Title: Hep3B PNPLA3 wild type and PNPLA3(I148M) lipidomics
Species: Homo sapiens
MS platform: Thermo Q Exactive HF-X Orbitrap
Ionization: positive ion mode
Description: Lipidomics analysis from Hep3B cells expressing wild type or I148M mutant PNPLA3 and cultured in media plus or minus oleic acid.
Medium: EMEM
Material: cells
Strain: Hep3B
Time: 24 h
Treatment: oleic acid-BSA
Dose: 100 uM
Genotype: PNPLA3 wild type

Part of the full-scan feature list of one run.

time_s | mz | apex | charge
977 | 660.6293 | 9.9e5 | 1
977 | 642.6193 | 9.5e5 | 1
977 | 1028.9177 | 9.4e5 | -
977 | 813.5965 | 9.1e5 | -
977 | 682.6117 | 8.9e5 | -
977 | 493.3888 | 8.1e5 | 1
978 | 980.2784 | 7.0e6 | 1
978 | 1007.2891 | 7.1e5 | 1
978 | 652.6349 | 6.9e5 | 1
978 | 866.6627 | 6.7e5 | -
978 | 740.6394 | 6.6e5 | 1
979 | 508.5453 | 1.3e6 | 1
979 | 747.6622 | 6.8e5 | -
980 | 1027.9130 | 1.1e6 | -
980 | 271.1515 | 9.4e5 | -
980 | 572.5767 | 9.3e5 | 1
980 | 725.6881 | 8.1e5 | -
981 | 721.5753 | 9.2e5 | 1
982 | 716.6191 | 1.4e6 | -
982 | 990.7456 | 1.2e6 | 1
982 | 813.7743 | 7.5e5 | -
982 | 813.7548 | 6.6e5 | -
983 | 939.8487 | 3.8e6 | 1
983 | 846.6228 | 1.5e6 | -
983 | 852.6446 | 1.3e6 | 1
984 | 313.2736 | 8.5e6 | 1
984 | 956.8754 | 8.8e5 | 1
984 | 1177.8303 | 7.6e5 | 1
985 | 841.7148 | 1.6e6 | 1
985 | 1310.0866 | 8.6e5 | 1
985 | 919.8799 | 7.2e5 | 1
986 | 1289.1575 | 4.9e6 | 1
986 | 1158.7852 | 4.8e6 | 1
986 | 632.6330 | 2.3e6 | 1
986 | 1118.7923 | 2.2e6 | 1
986 | 693.6142 | 1.8e6 | 1
986 | 832.6216 | 1.5e6 | 1
986 | 723.5102 | 7.9e5 | 1
986 | 986.8850 | 7.3e5 | -
986 | 847.6256 | 6.6e5 | -
986 | 1315.1731 | 7.5e6 | 1
986 | 649.5768 | 5.0e6 | 1
986 | 664.4573 | 1.5e6 | 1
986 | 1336.1009 | 1.3e6 | 1
986 | 722.6297 | 1.2e6 | 1
986 | 815.6367 | 9.1e5 | -
986 | 739.5453 | 6.9e5 | -
986 | 577.5182 | 6.6e5 | -
987 | 630.6183 | 3.4e6 | 1
988 | 648.6287 | 4.6e6 | 1
989 | 798.6818 | 8.1e6 | 1
989 | 619.5273 | 5.7e6 | 1
989 | 790.6870 | 4.9e6 | 1
989 | 579.5346 | 3.8e6 | 1
989 | 656.5953 | 2.9e6 | -
989 | 780.6713 | 2.7e6 | 1
989 | 635.5013 | 1.6e6 | 1
989 | 1216.0643 | 1.4e6 | 1
989 | 820.6625 | 1.3e6 | 1
989 | 965.8643 | 8.7e5 | 1
989 | 678.6026 | 8.5e5 | 1
990 | 614.5719 | 8.1e6 | 1
990 | 1242.0814 | 5.8e6 | 1
990 | 1237.1257 | 1.9e6 | 1
990 | 1279.1496 | 8.8e5 | 1
990 | 678.6509 | 7.0e5 | -
991 | 1263.1418 | 3.3e6 | 1
991 | 246.1012 | 1.3e6 | -
991 | 623.5611 | 1.2e6 | 1
992 | 661.5170 | 7.9e6 | 1
992 | 1284.0697 | 1.0e6 | 1
993 | 352.2457 | 7.8e5 | -
994 | 732.5889 | 8.4e5 | 1
995 | 826.6300 | 8.3e5 | 1
995 | 692.6187 | 3.0e6 | 1
995 | 697.5742 | 2.0e6 | 1
995 | 713.5486 | 7.3e5 | 1
996 | 758.6061 | 1.7e6 | 1
997 | 580.6028 | 3.6e6 | 1
998 | 684.6120 | 1.6e6 | -
998 | 684.6508 | 1.2e6 | -
998 | 799.6690 | 6.1e5 | -
999 | 686.5850 | 5.0e6 | 1
999 | 706.6814 | 1.4e6 | 1
999 | 1302.2489 | 1.4e6 | 1
999 | 676.6712 | 1.2e6 | 1
999 | 622.6141 | 7.7e5 | -
999 | 643.8247 | 7.1e5 | -
1000 | 1296.2510 | 6.5e6 | 1
1000 | 612.6078 | 5.6e6 | 1
1000 | 974.7501 | 4.8e6 | 1
1000 | 264.2685 | 2.0e6 | 1
1000 | 654.6120 | 1.4e6 | 1
1000 | 707.7033 | 1.0e6 | 1
1000 | 1280.2586 | 8.0e5 | 1
1000 | 1965.8564 | 7.5e5 | 1
1000 | 653.4870 | 6.6e5 | -
1000 | 744.6982 | 6.4e5 | 1
1001 | 804.6926 | 1.6e6 | -
1001 | 777.7809 | 6.6e5 | 1
